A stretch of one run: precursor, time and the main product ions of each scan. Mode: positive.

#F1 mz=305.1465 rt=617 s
303.1400 100
303.1105 96
218.0681 28
303.3010 27

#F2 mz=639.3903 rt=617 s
569.3054 100
226.9477 97
415.2032 75
430.9191 73
599.8511 73
268.9745 70
197.9788 69
637.3770 69
504.0302 68
571.3155 62
146.1117 61
362.9231 61
573.3344 58
524.3483 57
576.3456 56
243.0778 55
260.8885 53
504.8528 52
541.2549 52
432.9129 51
371.1673 49
378.9962 49
567.3215 49
611.0222 49
636.3818 49
311.3155 48
447.3225 48
448.8055 48
474.9346 48
523.5510 48
637.3174 48
176.0390 47
369.8914 47
553.3239 47
216.9233 45
409.1621 45

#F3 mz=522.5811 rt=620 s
270.3094 100
520.5753 97
520.8301 52
520.3215 38
452.3748 35
519.6089 28
173.0803 28
187.0625 28
480.8948 25
383.1920 25
422.7312 24
473.8022 24
176.9960 24
227.1965 24
385.8889 24
399.2295 24
491.2244 24
519.8131 24
520.1716 24
455.2962 23
463.3371 23
320.8474 23
402.8327 23
442.3136 23
456.8307 23
490.2940 23
519.3276 22
216.9698 22
297.7177 22
393.0298 22
480.3363 22

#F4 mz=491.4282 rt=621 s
318.0060 100
487.8168 93
270.2803 91
162.9426 89
256.2636 89
270.3086 89
316.7827 89
242.2829 88
488.3161 86
132.9859 84
433.4597 80
284.2905 77
128.0720 75
309.2364 75
306.2824 73
270.1967 68
452.8118 68
454.3081 68
489.3214 63
489.7486 63
489.4093 50

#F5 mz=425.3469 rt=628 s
288.9191 100
280.7979 71
79.9621 67
156.9869 67
382.1948 63
310.8278 62
323.1129 62
338.1313 59
410.3671 59
330.9560 58
386.3358 58
296.3259 57
413.1175 57
222.9391 56
129.9848 54
366.1650 54
423.3613 54
218.9245 53
422.2455 53
215.1332 52
354.8018 52
214.2582 49
258.0353 49
316.0218 49
357.1387 49
385.2295 49
141.0653 48
155.0651 48
402.4425 47
195.1272 46
335.9499 46
415.8406 44

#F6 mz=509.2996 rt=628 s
507.3258 100
507.7992 37
306.8979 18
199.1008 15
268.7365 14
507.2234 14
399.9627 14
377.7112 14
473.4224 14
127.0336 13
270.3049 13
493.5401 13
304.9743 12
443.8651 12
320.1395 12
467.3831 12
471.3632 12
226.9521 12
491.3802 12
265.9539 11
441.2916 11
188.1017 11
228.2333 11
171.0651 11
371.8697 11
381.1851 11
505.4750 11
271.3236 10
383.2085 10
506.1555 10
506.4331 10
507.1746 10

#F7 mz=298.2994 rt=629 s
278.0829 100
241.2722 83
183.1285 79
67.9917 77
283.1760 69
181.0417 66
211.1319 62
295.9937 61
227.9478 59
232.1318 56
116.9667 55
238.9006 55
258.2719 51
291.0661 51
184.8915 45

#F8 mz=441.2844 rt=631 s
439.2941 100
438.1829 94
439.2410 85
438.2352 83
226.9458 81
265.9530 71
187.0569 68
261.1257 64
157.1035 58
247.1999 56
347.2343 56
439.5005 56
274.9344 54
324.8995 54
175.1339 53
260.8845 53
264.9315 53
423.3735 51
439.3378 50
259.1129 49
293.0924 49
231.8793 47
238.8970 37

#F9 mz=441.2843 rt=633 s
439.2423 100
362.3287 70
406.2113 59
438.2356 56
156.9914 50
430.8024 50
173.0776 49
405.4054 46
439.3454 46
437.2379 44
189.0112 42
275.1128 42
402.3135 42
226.9422 41
280.8905 41
319.1955 41
439.3260 41
261.1194 40
363.3314 40
245.0611 39
404.2361 39
188.1011 36
346.7971 33
306.8956 30
315.1561 25

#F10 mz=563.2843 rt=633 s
362.9253 100
226.9487 93
561.3984 73
561.3346 66
430.9164 65
448.2187 44
535.3024 42
434.2363 40
436.2563 37
158.9616 36
508.2876 35
492.3948 34
461.2271 31
447.2072 29
493.3816 27
433.2143 27
540.2724 27
160.9666 26
525.3215 25
536.2811 24
248.1304 23
445.2737 23
529.3543 23
189.0797 22
317.1469 22
435.2454 22
498.8990 22
505.2811 22
537.2872 21
534.2564 21
437.2504 20
524.3076 20
547.3041 20
548.2591 20
391.1656 20
525.4370 20

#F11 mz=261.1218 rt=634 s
259.1092 100
214.9346 44
213.7777 39
219.0187 33
259.2819 26

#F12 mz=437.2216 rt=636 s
226.9485 100
320.8634 71
362.3369 61
433.9777 55
184.8918 54
363.2847 43
406.7177 42
423.2271 40
351.7151 39
434.2993 39
306.8934 37
307.9042 36
144.1503 35
434.1850 35
252.8656 34
379.3061 33
391.3040 32
416.2135 32
297.1861 31
302.1823 31
189.0116 31
402.3222 31
412.3648 30
411.3671 29
322.8586 28
388.8639 28

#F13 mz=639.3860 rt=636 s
569.3158 100
226.9467 87
637.5159 60
80.0919 52
298.2336 47
265.9709 46
237.2112 45
158.9590 43
637.4372 43
259.1199 42
302.8850 42
401.9510 42
430.8982 41
637.5972 41
213.0128 40
185.0727 39
386.7854 39
606.8911 38
184.8886 37
606.4107 37
271.1528 36
240.1694 34
634.4248 34
505.2417 33
244.9400 32
637.2505 32
145.0933 31
213.1087 31
231.0623 31
283.2617 31
426.9327 31
437.1423 31
295.9385 31
431.9276 31
437.1804 31
438.1881 30

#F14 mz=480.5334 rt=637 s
441.2957 100
442.2996 25
477.8052 9
301.1067 8
123.0052 8
226.2543 8
351.1898 8
443.2990 7
355.1534 7
478.7780 7
284.8507 7
439.1588 7
439.2909 7
477.2832 7
242.2872 7
122.0336 6
141.0152 6
228.2628 6
441.5270 6
257.2869 6
436.7096 6
450.2310 6
451.2283 6
478.3535 6
165.1244 6
243.2852 6
477.3226 6
228.1635 6
444.3042 6
306.8847 6
438.3250 6
446.7872 6
479.0111 6
277.2232 6
315.1122 6
398.3471 6

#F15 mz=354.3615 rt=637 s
284.2916 100
285.2927 28
267.2824 14
180.1771 13
246.0031 13
118.9617 12
141.1595 12
130.1252 12
187.0762 12
178.0939 11
286.2937 11
300.2818 11
183.1819 11
315.1510 10
165.1986 10
216.9288 10
226.9505 10
325.3233 10
218.2647 9
339.9041 9
227.1155 9
339.1889 9
352.2896 9
339.7097 9

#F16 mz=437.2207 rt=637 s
252.8760 100
165.0094 89
371.1751 89
227.2025 87
184.8897 83
434.2010 83
305.1473 82
306.3410 80
393.3101 80
300.9720 78
321.8575 76
389.2823 76
296.3422 72
371.0822 72
304.9770 70
298.9760 68
390.8390 68
298.3294 67
406.7251 67
242.2866 65
320.8633 63
434.2762 56

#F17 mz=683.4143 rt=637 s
226.9521 100
265.9609 68
201.0767 67
680.8446 64
592.8023 62
528.9882 56
681.4476 55
265.2817 54
129.9850 53
269.2123 53
240.9624 52
244.1366 52
250.8783 51
357.0614 51
566.2731 49
613.3397 49
680.2059 49
681.5979 49
362.9360 48
417.1433 48
437.9209 48
615.3681 48
645.8096 48
669.4874 48
159.1134 47
571.3619 47
263.1561 46
285.1766 46
378.9064 46
415.1862 46
346.7935 45
447.8564 45
681.3746 45
521.8306 44
602.2800 44
681.7953 44

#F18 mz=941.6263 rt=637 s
522.5920 100
523.5955 34
226.9450 21
430.9073 13
441.2982 11
524.6061 11
158.9580 9
520.5860 9
494.5717 8
566.8961 8
702.8668 7
294.9386 6
661.8871 6
320.8655 6
345.0129 6
770.5350 6
247.2221 6
605.9246 6
757.8328 6
811.5092 6
319.2702 5
359.8651 5
447.4269 5
472.9083 5
362.9251 5
597.1864 5
893.3382 5
520.2715 5
540.8632 5
242.9191 5
334.9901 5
455.2708 5
630.9644 5
307.2649 5
557.7844 5
831.7932 5

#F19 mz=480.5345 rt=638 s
441.2951 100
442.3043 13
478.5358 8
478.8068 7
478.3322 7
265.9627 6
256.2981 6
478.1591 6
254.2822 6
226.9418 6
411.2256 6
350.7711 5
474.3011 5
232.1284 5
197.1505 5
439.6599 5
477.7578 5
206.9875 5
268.3022 5
134.0875 5
477.2975 4
242.2900 4
312.7004 4
399.2021 4
439.2838 4
130.1571 4
240.2618 4
299.8994 4
344.1265 4
345.0095 4
413.2584 4
441.1887 4
446.7647 4

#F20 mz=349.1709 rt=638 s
347.1366 100
347.1749 88
347.0718 52
213.0272 51
266.0703 51
347.2573 51
265.9678 49
347.3129 49
308.8093 38
226.9418 37
309.9471 37

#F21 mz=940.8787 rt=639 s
522.5947 100
523.5982 41
226.9474 31
158.9633 13
524.6173 12
430.9099 9
309.1556 7
702.8608 7
507.2477 7
571.0438 6
644.3644 6
189.0717 6
597.3284 6
221.9679 6
444.2878 6
498.8284 5
510.8448 5
548.7166 5
596.8174 5
737.5174 5
129.9846 5
156.9492 5
174.9341 5
300.1890 5
535.7948 5
539.3713 5
771.4831 5
522.6719 5
639.6591 5
280.1341 5
287.0859 5
446.4379 5
702.9489 5
891.2819 5
265.9535 5
294.9325 5

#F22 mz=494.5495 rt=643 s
226.9490 100
491.4426 80
492.4410 72
242.2856 64
492.5544 61
158.9643 56
288.9173 33
433.2324 30
410.1737 28
457.7388 28
473.0069 28
255.1468 28
270.9828 28
365.1604 27
213.9438 26
415.9097 25
453.8008 25
184.8905 24
268.1854 24
424.1701 24
492.7888 24
270.3148 23
411.0490 23
424.9042 23
471.7869 23
223.0016 23
456.3261 23
271.3237 22
254.2510 21
451.7931 21
491.2919 20
355.9877 20
430.9444 20
362.9296 18
452.4785 18
492.3978 18

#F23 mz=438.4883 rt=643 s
242.2843 100
107.0867 96
436.4823 91
318.8730 74
273.0937 69
287.1405 67
233.1155 66
320.1539 66
357.1453 66
405.1864 66
430.5148 64
364.3355 63
214.2547 56
262.0216 56
371.2214 56
395.3073 56
158.9660 53
293.7414 53
301.9683 53
302.0513 53
396.1110 51
435.9335 51
123.1138 50
166.0496 50

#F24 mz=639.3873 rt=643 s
449.1814 100
290.0891 98
283.2703 97
432.9673 93
158.9655 92
371.3019 92
442.3125 85
109.1002 81
469.8952 76
635.5644 76
201.9561 75
275.1368 75
296.3192 75
362.9273 75
388.1299 71
509.2726 71
637.3918 71
637.6614 71
117.8467 69
437.1437 69
568.1616 69
592.3051 68
636.4771 68
199.1627 66
217.0995 66
433.2116 66
569.3077 66
637.2968 66
475.1347 64
573.4876 64
271.8945 63
294.9536 63
244.8408 61
386.0778 61
404.9180 61
636.4228 61

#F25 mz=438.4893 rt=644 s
214.2495 100
433.2229 52
158.9580 43
418.7188 42
304.9671 40
369.1988 40
436.3912 38
121.0946 35
391.6783 34
187.2290 34
242.2747 33
305.1478 33
243.2981 32
435.4551 32
350.8050 31
371.0752 31
128.0945 30
167.0434 30
249.9307 30
436.9891 30
205.1932 30
436.4725 29
233.1152 28
371.1706 26

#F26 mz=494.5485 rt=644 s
226.9485 100
452.4807 89
492.4469 86
491.4387 84
158.9626 62
362.9241 52
474.7870 49
231.0986 48
491.1458 45
135.0065 44
492.7660 41
243.2919 39
270.3145 38
453.3286 38
474.5095 38
479.3866 38
318.7944 38
484.1924 38
212.0640 37
409.1781 37
430.9107 37
437.2513 37
456.3169 35
463.7879 35
491.2869 35
291.9766 34
435.2056 33
454.3096 33
492.3789 33
261.2679 32
424.0999 32
492.2669 32
228.2301 32
278.7967 32
184.8806 31
426.2381 31

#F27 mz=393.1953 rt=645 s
226.9530 100
390.3651 70
187.9459 53
188.9815 51
158.9636 47
391.2490 47
125.1248 46
362.2030 45
227.1939 43
362.3848 41
391.1645 41
391.3798 40
213.1843 38
165.0915 35
331.1729 35
373.2062 34
187.0030 34

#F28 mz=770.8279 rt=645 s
226.9479 100
430.9118 39
362.9277 38
498.9021 32
634.8671 29
307.2585 24
441.2959 21
129.9937 20
766.5264 19
701.3806 18
703.3558 17
566.8879 17
702.8708 17
149.0276 14
400.7947 14
499.9185 14
743.8666 14
614.4906 14
703.4086 14
757.6588 14
275.2190 14
437.1972 14
616.0557 14
768.4991 14
227.9488 13
768.6749 13
272.9585 13
294.9340 13
427.3360 13
185.8860 13
228.9463 13
355.2789 13
431.9153 13
499.0244 13
586.9926 13
605.8735 13

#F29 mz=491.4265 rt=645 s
489.3241 100
242.2827 84
488.8284 81
347.1537 65
351.2003 64
276.1543 58
158.9631 55
184.8887 55
231.0889 55
321.3083 52
218.9168 48
226.9479 48
410.1570 48
197.0780 47
270.3190 47
122.0932 46
308.8969 46
407.1795 46
231.7830 45
242.2530 45
352.8995 45
388.8551 45
256.2562 44
290.9028 44
489.3784 41
421.2215 39
354.8808 35
488.3349 29
489.6907 29

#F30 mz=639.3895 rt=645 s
158.9576 100
226.9473 81
575.4284 78
95.0868 74
569.3137 68
250.1384 62
606.3815 62
430.9025 61
296.3290 59
430.9397 57
491.4414 56
310.9292 53
315.1693 53
499.9141 53
637.3743 52
273.1427 51
174.9290 49
278.1026 48
300.9622 48
352.8322 48
369.1912 48
636.4972 48
637.4561 48
301.2178 47
585.5083 47
252.8814 45
298.9043 45
568.8251 45
268.9581 44
470.7622 44
636.4520 44
637.8688 44
266.9999 43
283.2879 43
401.9471 43
200.0960 42

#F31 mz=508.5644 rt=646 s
441.2947 100
371.1794 17
442.2945 16
506.4173 12
341.2117 12
236.9840 12
300.9777 12
443.3030 12
486.8843 12
450.7844 11
293.1710 11
256.3045 11
312.9958 11
505.3960 11
169.1592 10
198.0792 10
228.9429 10
506.5603 10
505.5380 10
129.9799 10
287.1396 10
261.1323 10
297.1170 10
505.8007 10
254.2946 9
257.1369 9
257.3196 9
304.9422 9
347.2532 9
474.9727 9
506.6118 9
292.9666 9
506.4675 9
506.3389 9
303.8934 9
443.1763 9

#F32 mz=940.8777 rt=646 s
522.5951 100
523.5958 58
226.9474 39
702.8638 16
227.9549 12
562.7499 11
523.4680 11
442.3075 10
520.5212 10
364.8968 10
939.1471 10
158.9618 10
524.5983 10
333.9454 9
306.8888 9
264.9220 9
468.8071 8
517.4515 8
446.8292 8
449.2179 8
265.9622 8
439.5008 8
498.8946 8
741.8635 8
319.8751 8
611.2816 8
634.8904 8
351.0243 7
498.9346 7
566.8877 7
937.5378 7
520.4667 7
631.3293 7
872.6849 7
270.9754 7
352.8951 7

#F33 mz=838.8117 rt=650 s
226.9476 100
566.8842 39
158.9623 34
362.9300 24
702.8613 16
835.5635 15
430.9098 15
773.5015 14
294.9389 13
204.1762 12
634.9102 11
388.8740 10
503.4708 10
703.8666 9
771.5009 9
567.8958 9
223.9143 8
303.3004 8
430.8677 8
634.8735 8
673.5362 8
264.9576 8
698.3698 8
441.2917 7
633.4866 7
269.1208 7
483.3115 7
587.8454 7
661.9689 7
200.9497 7
423.3370 7
498.8945 7
516.2388 7
741.1047 7
774.7198 7
209.0369 6

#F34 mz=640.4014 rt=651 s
122.0900 100
477.3180 92
570.3076 90
638.4228 87
637.4426 73
158.9678 72
636.8878 69
193.0829 68
242.9252 65
569.3163 65
150.1325 63
371.1588 63
485.1028 63
283.2573 62
348.9614 62
469.9239 62
608.8875 62
352.3569 61
362.9224 61
559.2755 61
200.0985 58
362.2288 58
569.8690 58
637.3823 58
326.8760 54
359.0915 54
638.6671 54
568.3163 52
370.2276 51
243.9500 49
226.9536 46
638.3699 45

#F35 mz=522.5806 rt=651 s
270.3120 100
441.2897 71
455.3090 70
320.8621 58
520.5767 51
321.8676 39
255.9346 35
388.8371 30
252.8823 29
456.3173 29
485.7903 29
442.2941 28
263.1396 28
309.7606 28
404.0114 28
504.3154 27
517.9172 27
497.8586 27
332.3936 26
431.7282 26
485.3082 26
519.4709 26
519.5562 26
313.3299 26
445.4286 26
182.8890 25
184.8862 25
244.1456 25
318.8680 25
499.7433 25
519.2719 24
185.8854 24
284.3198 24
413.8159 24
417.1955 24
424.2706 24

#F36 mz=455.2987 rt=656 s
453.2834 100
453.2180 65
175.0086 60
289.0908 58
248.0204 45
329.1503 42
320.8569 37
453.5561 36
418.4895 35
386.9723 33
453.1832 33
374.2825 32
320.9935 30
452.4892 30
371.1316 29
388.8304 29
413.2592 29
414.8289 29
252.8689 28
318.8646 28
441.3174 28
265.1291 27
239.1365 26
110.9411 26
176.0094 26
184.2095 26
387.1994 26
452.4759 26
443.3644 25
453.7935 25
189.0092 22
389.1824 18

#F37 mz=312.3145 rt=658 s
270.1034 100
243.9334 91
107.9631 73
310.2223 73
97.0958 69
243.1348 69
310.2959 69

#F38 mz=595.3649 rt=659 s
525.2861 100
362.9250 61
184.8886 56
457.3370 56
226.9442 54
227.1244 48
560.5093 47
517.5222 47
456.3101 42
142.1591 41
306.1250 41
158.9611 40
184.0962 39
254.8757 39
418.8686 39
482.7996 39
185.8965 39
441.2968 39
456.8392 39
509.3113 39
578.4439 39
593.4953 39
270.9852 38
325.0684 38
325.1904 37
552.9669 37
215.1004 36
593.4460 36
593.6505 36
122.0885 35
324.3690 35
346.7813 35
388.8507 35
459.0156 35
222.1397 34
553.2618 34

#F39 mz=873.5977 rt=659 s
438.4997 100
441.2943 74
455.3111 66
439.5025 41
226.9478 41
430.9147 18
265.9634 16
158.9655 15
442.2972 15
243.9345 14
634.8675 13
456.3145 12
566.8868 12
457.3224 12
870.5946 11
294.9405 11
182.1515 11
447.9195 11
129.9799 10
720.4330 10
283.2505 10
315.1580 10
673.8719 10
227.9531 9
356.9259 9
871.5856 9
251.0390 9
440.5048 9
400.8975 9
362.9134 9
217.0753 8
288.8216 8
498.8894 8
869.6534 8
441.2425 8
605.9016 8

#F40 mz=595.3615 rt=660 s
525.2766 100
226.9499 68
526.2955 57
260.9391 46
184.8948 43
457.3216 39
456.3369 36
252.8658 34
456.8239 31
195.0569 30
375.1880 30
593.3510 30
215.0944 30
424.2586 30
430.9190 30
469.2636 30
534.5735 30
351.2664 29
460.8935 29
579.4397 29
242.9126 28
286.9100 28
512.8657 28
593.2331 28
507.3185 28
528.8183 28
158.9649 27
185.8828 27
217.1045 27
449.7408 27
173.0775 26
253.8652 26
282.3165 26
291.1601 26
252.9124 26
504.2388 26

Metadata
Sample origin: Cyanobacteria
Instrument: maXis
Preparation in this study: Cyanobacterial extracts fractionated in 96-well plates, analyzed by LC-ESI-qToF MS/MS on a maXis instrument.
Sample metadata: method: LC-ESI-qToF MS/MS, maXis
Title: Cyanobacteria
MassIVE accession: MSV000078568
